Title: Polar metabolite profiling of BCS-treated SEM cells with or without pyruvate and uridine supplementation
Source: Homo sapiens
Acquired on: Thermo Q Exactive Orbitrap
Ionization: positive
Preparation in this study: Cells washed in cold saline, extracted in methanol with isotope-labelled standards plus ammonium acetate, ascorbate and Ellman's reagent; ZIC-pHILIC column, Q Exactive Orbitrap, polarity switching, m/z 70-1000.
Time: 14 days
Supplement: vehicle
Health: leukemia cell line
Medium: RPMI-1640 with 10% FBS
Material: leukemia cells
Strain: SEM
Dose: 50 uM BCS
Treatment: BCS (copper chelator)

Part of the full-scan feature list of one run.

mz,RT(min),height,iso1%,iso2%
348.993,5.76,1.6e5,-,-
745.866,5.76,1.5e5,-,-
346.977,5.76,1.2e5,-,-
438.058,5.76,9.7e4,-,-
353.004,5.76,8.6e4,-,-
216.097,5.76,7.5e4,-,-
180.145,5.76,6.7e4,-,-
752.878,5.76,6.2e4,-,-
363.026,5.76,5.7e4,-,-
252.049,5.76,5.1e4,-,-
337.011,5.76,5.1e4,-,-
438.376,5.76,4.8e4,-,-
132.096,5.78,2.2e5,-,-
271.037,5.78,2.0e5,-,-
201.052,5.78,7.8e4,-,-
346.147,5.78,7.3e4,-,-
294.154,5.78,6.9e4,-,-
140.016,5.78,6.6e4,-,-
155.081,5.78,6.2e4,-,-
132.141,5.78,5.9e4,-,-
358.366,5.78,5.7e4,-,-
241.059,5.78,5.7e4,-,-
94.065,5.78,4.9e4,-,-
810.593,5.78,4.3e4,-,-
252.996,5.78,4.0e4,-,-
137.096,5.78,4.0e4,-,-
365.205,5.78,3.8e4,-,-
215.054,5.81,3.3e5,13,-
209.091,5.81,3.2e5,-,-
139.115,5.81,1.9e5,-,-
320.022,5.81,1.9e5,-,-
128.058,5.81,1.4e5,-,-
192.065,5.81,1.2e5,-,-
321.014,5.81,1.2e5,-,-
289.135,5.81,1.1e5,-,-
786.592,5.81,9.3e4,46,-
150.000,5.81,9.0e4,-,-
703.567,5.81,8.4e4,-,-
90.547,5.81,8.0e4,-,-
136.075,5.81,6.8e4,-,-
197.044,5.81,6.4e4,-,-
76.075,5.81,5.6e4,-,-
132.061,5.81,5.4e4,-,-
697.013,5.81,5.2e4,-,-
459.973,5.81,4.4e4,-,-
182.048,5.81,4.2e4,-,-
287.220,5.81,3.9e4,-,-
287.086,5.83,1.8e5,-,-
761.578,5.83,1.0e5,-,-
163.071,5.83,8.2e4,-,-
139.075,5.83,7.4e4,-,-
198.185,5.83,6.5e4,-,-
184.112,5.83,6.0e4,-,-
383.215,5.83,5.4e4,-,-
124.021,5.83,5.3e4,-,-
813.676,5.83,5.3e4,-,-
140.070,5.83,4.8e4,-,-
344.204,5.83,4.7e4,-,-
87.104,5.83,4.7e4,-,-
188.128,5.83,4.5e4,-,-
196.126,5.83,4.5e4,-,-
734.562,5.83,4.0e4,-,-
96.044,5.83,3.8e4,-,-
732.997,5.86,1.2e5,-,-
126.053,5.86,6.4e4,-,-
315.121,5.86,5.3e4,-,-
732.547,5.86,4.5e4,-,-
816.925,5.88,4.2e5,31,-
266.087,5.88,2.8e5,-,-
130.061,5.88,1.9e5,-,-
460.201,5.88,1.5e5,-,-
173.055,5.88,1.4e5,-,-
293.040,5.88,1.0e5,-,-
212.164,5.88,9.2e4,-,-
691.988,5.88,7.9e4,-,-
310.109,5.88,6.8e4,-,-
147.091,5.88,6.0e4,-,-
502.242,5.88,6.0e4,-,-
681.474,5.88,5.0e4,-,-
227.102,5.88,3.9e4,-,-
112.050,5.91,5.7e5,-,-
130.086,5.91,2.5e5,-,-
760.575,5.91,2.1e5,-,-
284.098,5.91,1.9e5,-,-
106.086,5.91,1.4e5,-,-
229.198,5.91,1.3e5,-,-
207.060,5.91,8.5e4,-,-
421.958,5.91,7.2e4,-,-
313.174,5.91,6.8e4,-,-
178.159,5.91,5.9e4,-,-
208.169,5.91,5.5e4,-,-
392.009,5.91,4.3e4,-,-
531.406,5.91,3.9e4,-,-
129.066,5.91,3.9e4,-,-
122.096,5.93,4.1e5,-,-
206.065,5.93,2.0e5,-,-
283.037,5.93,1.7e5,-,-
788.608,5.93,1.6e5,52,-
189.050,5.93,1.1e5,-,-
124.039,5.93,9.6e4,-,-
